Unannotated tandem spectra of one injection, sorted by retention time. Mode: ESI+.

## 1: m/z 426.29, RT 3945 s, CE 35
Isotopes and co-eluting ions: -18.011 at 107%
139.0963 95
262.9385 73
309.3600 23
352.1394 100
409.1195 34

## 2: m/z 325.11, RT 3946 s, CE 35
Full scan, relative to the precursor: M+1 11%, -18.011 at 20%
104.9880 3
162.8554 7
165.1547 4
193.0242 3
217.0428 5
247.0646 4
252.9996 5
268.1211 97
269.1865 100
271.0519 9
279.2994 2
289.0132 30
307.2258 28

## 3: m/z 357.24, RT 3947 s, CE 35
269.1998 2
316.0687 2
321.2465 8
339.3128 100

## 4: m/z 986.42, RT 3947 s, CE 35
682.2157 88
757.5702 7
796.6134 49
903.9335 34
942.8048 100
958.1532 52
958.8424 36

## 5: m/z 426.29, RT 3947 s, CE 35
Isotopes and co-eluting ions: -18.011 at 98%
128.8628 7
185.0175 7
200.0809 8
208.2480 41
209.0929 12
227.0615 22
269.2067 16
312.0291 10
336.3824 10
339.2986 7
342.2187 7
357.1439 8
384.8530 7
393.7281 25
395.2609 11
403.3138 11
408.2627 100
409.2917 58

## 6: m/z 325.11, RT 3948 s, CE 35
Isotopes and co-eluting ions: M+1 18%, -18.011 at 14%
212.2321 2
268.1597 100
269.1639 53
270.9478 3
288.3589 5
289.0654 10
307.1264 13

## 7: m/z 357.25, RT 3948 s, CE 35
263.2418 2
321.2590 6
339.3157 100

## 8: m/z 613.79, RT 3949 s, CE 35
222.9469 82
310.1234 32
312.7957 100
357.2820 27
380.9709 18
432.9624 62
437.1969 65
444.0338 15
473.8378 71
495.1769 30
499.2446 71
509.9560 17
529.4708 98
534.1356 93
551.4389 46
567.0720 47
577.9904 53
595.4175 69

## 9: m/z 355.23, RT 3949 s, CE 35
185.1911 2
208.1800 4
239.0953 3
252.8364 3
261.3170 6
269.0388 3
283.0817 3
295.0392 4
313.9769 23
331.9199 7
337.2520 100
338.3769 3

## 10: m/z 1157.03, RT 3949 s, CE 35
461.8395 100
516.1596 56
619.7625 27
742.4214 29
898.4937 25
1069.9338 95
1072.5635 90
1138.5925 54

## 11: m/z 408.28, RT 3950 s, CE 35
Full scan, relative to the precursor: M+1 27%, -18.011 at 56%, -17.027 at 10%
270.8651 100
272.9639 62
277.2339 22
301.1629 56
304.3116 38
323.1160 22
332.1668 52
341.3787 52
372.7837 82
391.2691 18

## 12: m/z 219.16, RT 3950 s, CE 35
191.0493 4
201.1422 100

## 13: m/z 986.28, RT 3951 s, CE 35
371.3953 41
386.1528 21
460.9338 14
716.1935 22
870.1614 98
884.6171 39
963.0559 100
982.8767 22

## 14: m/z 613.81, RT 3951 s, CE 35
313.3525 36
371.0610 51
421.5023 25
486.5766 49
494.9177 29
510.9744 56
533.4755 42
577.4796 40
595.3350 100

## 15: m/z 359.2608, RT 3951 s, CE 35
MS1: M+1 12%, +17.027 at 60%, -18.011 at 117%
164.8931 13
233.0464 7
234.2692 8
249.1989 11
251.0974 14
252.1620 11
253.2443 17
271.0026 13
275.1371 8
289.1364 30
307.3483 20
311.1302 34
324.3972 25
325.1150 54
329.2143 8
336.8059 9
342.2785 100
343.0962 60

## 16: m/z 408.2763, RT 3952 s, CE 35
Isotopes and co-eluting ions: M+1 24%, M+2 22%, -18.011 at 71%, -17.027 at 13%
195.0753 14
249.1395 14
273.1624 14
279.0241 18
283.2311 16
297.3007 13
306.0004 14
318.0853 99
337.2618 55
355.3531 46
357.3587 15
359.2503 68
363.8716 13
367.2936 16
371.7227 27
377.7423 15
385.7102 28
391.4142 100

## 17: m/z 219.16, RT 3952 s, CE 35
201.1147 100

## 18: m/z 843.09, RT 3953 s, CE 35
264.8201 29
440.1765 100
481.0831 37
723.0158 41
729.5623 14
751.8204 44
763.6880 46
806.3862 19

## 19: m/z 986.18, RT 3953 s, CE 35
580.5848 22
647.3214 9
763.6644 35
860.0365 21
868.8689 56
917.3256 47
937.2114 23
959.9064 100
968.6995 18
981.1429 14

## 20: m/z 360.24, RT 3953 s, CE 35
144.0699 16
154.9090 13
165.0938 22
240.8152 18
265.1909 12
271.1226 24
274.9777 32
283.0825 30
285.0720 17
289.2145 16
297.0851 18
307.1446 23
311.0752 23
324.8016 52
328.6688 17
329.4075 21
342.1808 100
343.1090 79

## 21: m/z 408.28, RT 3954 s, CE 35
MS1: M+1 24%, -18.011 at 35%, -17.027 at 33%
141.0385 27
152.8743 8
217.0567 5
265.2410 6
271.1938 25
285.1200 25
315.2017 19
320.0300 16
337.2318 12
341.1892 26
359.0550 58
363.1086 4
390.1534 100
391.1834 27

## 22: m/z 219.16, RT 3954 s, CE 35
159.1697 3
195.0062 5
201.1277 100

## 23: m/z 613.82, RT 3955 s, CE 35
539.5810 78
552.2355 46
595.2518 100

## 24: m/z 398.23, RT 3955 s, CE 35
257.2684 69
303.3067 12
336.9788 11
367.9155 11
380.2991 100

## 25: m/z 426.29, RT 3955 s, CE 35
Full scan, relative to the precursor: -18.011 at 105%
285.0125 22
330.2217 70
376.2617 17
391.2961 100
403.2695 100
408.2810 25
409.3564 37

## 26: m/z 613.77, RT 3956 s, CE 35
207.8331 59
458.5370 100
539.7267 25

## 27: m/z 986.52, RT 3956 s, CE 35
731.0112 100
825.5428 98
946.2500 37

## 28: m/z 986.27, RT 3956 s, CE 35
337.2746 23
427.0886 51
495.8068 100
526.4004 15
654.5374 18
742.6533 46
837.1803 60
871.4208 21
898.2532 17
932.8158 20
968.2380 12
970.9502 50
972.6298 10
975.5974 37

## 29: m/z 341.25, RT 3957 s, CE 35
121.0508 3
168.9777 3
193.0207 3
247.2499 4
257.2637 2
299.1295 2
305.3578 6
313.2700 3
323.3509 100

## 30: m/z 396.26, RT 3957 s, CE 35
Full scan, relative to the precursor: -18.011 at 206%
164.9867 6
222.2588 20
278.1419 19
311.0553 8
317.8908 4
336.2269 8
337.9802 9
354.7375 5
365.2300 9
378.1394 100
379.2583 49

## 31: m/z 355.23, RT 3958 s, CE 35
147.1289 7
201.0203 9
219.8281 15
256.9082 18
261.1696 15
294.1803 14
306.1518 9
325.1663 7
337.3442 100

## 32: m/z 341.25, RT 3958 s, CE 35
124.8917 4
169.0155 5
179.0655 2
197.0966 2
241.0262 2
263.1378 3
287.2685 3
294.9858 2
299.2005 2
305.3807 8
323.3340 100

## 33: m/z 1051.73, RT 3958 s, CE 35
701.5358 100
962.7451 86
968.0046 36

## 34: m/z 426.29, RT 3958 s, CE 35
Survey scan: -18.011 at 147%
211.1908 32
261.8298 12
277.1622 32
295.0472 15
331.3983 100
337.2914 24
350.0877 33
365.1837 33
380.2307 67
382.2695 35
391.0817 74
395.1995 13
408.2642 90

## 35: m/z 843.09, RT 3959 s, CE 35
261.7640 84
438.2961 29
500.3122 41
645.4915 100
669.0732 86
825.1855 31

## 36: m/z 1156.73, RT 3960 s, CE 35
860.0850 100
1009.2538 36

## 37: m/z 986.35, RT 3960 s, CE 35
548.5421 19
661.5062 36
673.0168 9
716.3097 65
737.9944 23
897.2219 9
909.9492 18
935.6113 55
967.2852 100
968.2085 62

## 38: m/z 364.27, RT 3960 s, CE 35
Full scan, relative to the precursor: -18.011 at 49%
138.9085 11
165.1606 9
183.1848 11
203.1326 24
235.9927 8
261.2135 23
262.1743 9
275.1281 15
277.2916 12
282.8568 8
295.3317 13
297.1081 48
305.1993 76
310.3814 10
315.2021 13
322.9437 23
346.1629 47
347.1394 100

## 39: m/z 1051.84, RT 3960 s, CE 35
906.7299 16
1015.4766 65
1036.0757 100

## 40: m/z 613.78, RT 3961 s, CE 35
235.2216 27
413.4197 29
487.1893 16
492.2941 30
514.6567 23
542.4874 36
553.4636 14
554.2686 28
563.5791 31
567.2169 100
572.3306 41
575.7579 19
577.6021 79
579.3270 64
586.5089 75
590.3621 24
595.6232 62
596.7048 27

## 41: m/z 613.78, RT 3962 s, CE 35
336.0752 73
345.9835 46
358.1701 18
373.2784 100
555.2560 51
568.3530 45
571.2712 61
574.8384 64
584.2402 70

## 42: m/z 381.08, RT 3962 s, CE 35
281.2660 9
293.3065 5
294.9781 13
335.0104 9
336.7741 5
363.3122 100

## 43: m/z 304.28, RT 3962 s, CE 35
122.0333 8
169.0493 5
214.9935 2
256.2404 100
263.0079 9
286.2969 24
287.1574 9

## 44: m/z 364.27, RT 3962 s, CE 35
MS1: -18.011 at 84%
121.0284 8
122.9931 8
142.9590 7
153.0202 24
159.0038 6
169.1872 18
203.0557 36
209.1621 13
211.2146 17
241.0919 12
254.1899 13
297.1259 13
302.3581 19
305.1552 34
329.0511 19
333.0066 10
346.1153 60
347.2139 100

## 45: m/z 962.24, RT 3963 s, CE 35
579.4793 100
818.1434 30
890.7170 11

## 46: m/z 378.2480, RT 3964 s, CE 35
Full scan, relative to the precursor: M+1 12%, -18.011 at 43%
110.8956 11
122.9085 9
127.0210 9
147.0881 17
156.9405 9
165.0729 12
168.9554 15
173.0969 9
179.1140 28
240.1280 12
265.1531 17
265.9498 13
300.8313 11
311.2297 22
342.8525 81
355.1101 13
360.1292 100
361.0392 61

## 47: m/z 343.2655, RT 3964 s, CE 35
288.8401 2
307.0146 3
312.0931 4
325.2724 100

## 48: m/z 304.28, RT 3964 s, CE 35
88.0507 3
121.9271 11
255.1391 6
256.2474 100
259.1584 2
263.0208 3
269.2466 3
273.2038 3
286.2895 36
287.1336 6

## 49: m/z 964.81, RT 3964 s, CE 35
885.3217 100
906.0689 23
907.0570 24
946.7402 84
947.7100 27

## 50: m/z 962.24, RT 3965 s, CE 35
705.4072 100
795.6767 46
945.6714 30

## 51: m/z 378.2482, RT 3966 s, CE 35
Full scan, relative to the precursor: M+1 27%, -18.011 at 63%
158.8923 13
169.1256 29
173.9597 26
181.2340 14
187.0166 7
225.0985 10
245.8113 10
261.1534 13
289.0531 22
308.9481 16
328.9190 15
341.8834 10
342.7399 100
360.4155 60
361.0410 58

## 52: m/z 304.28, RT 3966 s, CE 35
169.1347 5
198.9525 3
256.2857 100
262.9368 4
290.3009 3

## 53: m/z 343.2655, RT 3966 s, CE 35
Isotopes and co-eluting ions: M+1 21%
307.2329 2
325.2793 100

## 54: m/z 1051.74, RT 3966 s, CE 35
307.9238 21
539.7405 16
625.4635 100
666.6718 17
844.6440 100
992.0007 67
994.8292 18
1037.0912 74

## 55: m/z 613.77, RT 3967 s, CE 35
313.2350 41
315.1248 71
359.9672 52
392.7878 80
399.4722 90
425.1567 26
426.8210 100
469.1329 78
497.1545 17
517.1682 44
520.6937 26
550.2962 48
596.3421 71

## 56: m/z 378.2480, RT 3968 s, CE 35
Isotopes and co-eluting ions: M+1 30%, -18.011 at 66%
113.0371 12
119.0543 16
147.1918 10
153.0699 13
175.1154 13
182.9426 15
194.9326 11
205.1449 10
247.0234 10
248.9422 17
250.9805 12
270.8193 10
273.2278 10
324.2872 18
342.8941 60
348.8233 12
360.3495 100
361.3087 36

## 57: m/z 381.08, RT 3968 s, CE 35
135.1494 7
208.9585 13
247.8336 3
264.3251 3
293.1620 3
297.1251 5
299.1944 3
309.2042 15
315.0718 14
319.0493 14
323.1082 9
331.3597 11
339.9708 4
345.4092 7
348.9657 4
362.2653 26
363.2954 100
364.1863 28

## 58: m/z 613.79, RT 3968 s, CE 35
415.1465 53
503.7476 49
553.4574 100
574.8150 54
595.2358 91
596.2769 57

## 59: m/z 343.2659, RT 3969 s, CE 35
213.2475 3
247.1501 3
307.1868 6
325.2715 100
326.0837 2

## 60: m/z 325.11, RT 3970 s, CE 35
258.8247 3
267.0766 3
268.1790 85
269.2001 100
271.1876 4
288.9107 19
306.6712 3
307.2767 30

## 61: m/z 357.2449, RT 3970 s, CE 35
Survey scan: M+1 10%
245.0674 3
297.3655 3
315.2743 2
320.8797 4
339.2866 100

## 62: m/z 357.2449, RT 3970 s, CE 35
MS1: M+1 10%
172.8874 3
176.7997 4
187.2054 2
204.8410 2
231.0060 3
244.7848 5
246.9229 12
251.3118 6
292.2673 2
310.2344 6
312.2274 2
323.2147 8
324.1643 8
341.1513 100
342.2677 4
350.0205 3

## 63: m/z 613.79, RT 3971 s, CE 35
356.7468 25
453.0273 100
574.3937 44
604.2555 35

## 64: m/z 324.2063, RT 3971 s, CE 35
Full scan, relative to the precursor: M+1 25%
212.0968 4
268.1283 100

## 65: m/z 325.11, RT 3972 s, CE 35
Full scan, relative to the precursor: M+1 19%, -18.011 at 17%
157.0538 5
210.8084 5
268.1141 22
269.0779 100
269.7329 7
271.1067 5
286.0321 2
288.6970 35
306.0791 13
307.2569 17

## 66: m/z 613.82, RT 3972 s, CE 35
236.9685 25
246.9870 53
281.2988 38
327.1256 37
395.3108 26
423.3430 25
426.0626 21
433.1934 60
439.4644 29
465.8792 92
488.0643 26
557.5058 33
567.0818 45
574.3240 96
577.0071 21
584.1828 44
595.3419 100
596.3406 84

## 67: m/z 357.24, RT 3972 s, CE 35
297.2445 2
321.3931 7
339.3158 100

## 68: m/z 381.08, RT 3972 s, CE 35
109.0979 6
179.1936 20
196.1909 7
216.1564 4
231.1472 7
237.1340 16
253.0570 12
265.1083 12
276.8112 8
281.1913 12
283.1782 13
290.8989 11
311.0255 6
339.7996 13
344.9493 9
353.2126 6
363.3499 100
364.0339 12

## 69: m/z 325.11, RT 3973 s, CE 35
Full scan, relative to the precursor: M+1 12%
108.8633 3
144.9506 3
163.0381 3
165.1943 2
208.1686 2
211.2156 3
212.2481 2
221.8525 2
258.2011 6
259.0191 2
265.2086 3
267.1087 3
268.2938 64
269.2227 100
271.0219 8
287.0929 3
289.2498 11
307.3207 21

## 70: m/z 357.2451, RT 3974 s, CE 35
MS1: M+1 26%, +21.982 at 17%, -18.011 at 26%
297.2564 2
321.3344 13
339.2211 100

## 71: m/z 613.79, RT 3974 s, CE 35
456.8025 18
577.2263 13
595.1079 100
604.5565 23

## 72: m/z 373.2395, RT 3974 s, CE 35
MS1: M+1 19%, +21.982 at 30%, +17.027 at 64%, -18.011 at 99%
122.8300 3
143.1189 5
181.8271 3
187.0148 14
211.0540 10
299.1182 8
310.3400 8
327.1392 3
331.9680 5
339.7479 17
355.1720 100
364.8862 4

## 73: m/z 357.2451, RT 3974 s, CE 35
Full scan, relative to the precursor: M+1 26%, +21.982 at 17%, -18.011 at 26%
213.9933 4
223.0372 3
237.1588 8
245.1815 10
247.2091 7
251.2305 4
261.1376 8
291.9803 2
295.2626 4
296.2943 2
299.3143 2
313.1695 7
323.2978 15
325.3256 5
338.8116 6
341.3435 100
343.8187 4
354.7271 3

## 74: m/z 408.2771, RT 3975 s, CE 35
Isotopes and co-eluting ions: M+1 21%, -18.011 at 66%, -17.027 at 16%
175.1411 15
187.9763 10
196.8540 25
255.1873 32
278.2549 11
311.3873 9
332.8591 11
337.2635 22
358.9059 48
362.2710 13
367.1169 23
372.3488 12
373.3885 11
377.2185 18
380.8323 16
390.2762 74
391.2144 100
398.9638 31

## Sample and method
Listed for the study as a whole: food metagenome, blank sample
MS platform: LTQ-FT (Thermo Fisher Scientific)
Sample: organism: food metagenome; food: Liquid milk
Dataset: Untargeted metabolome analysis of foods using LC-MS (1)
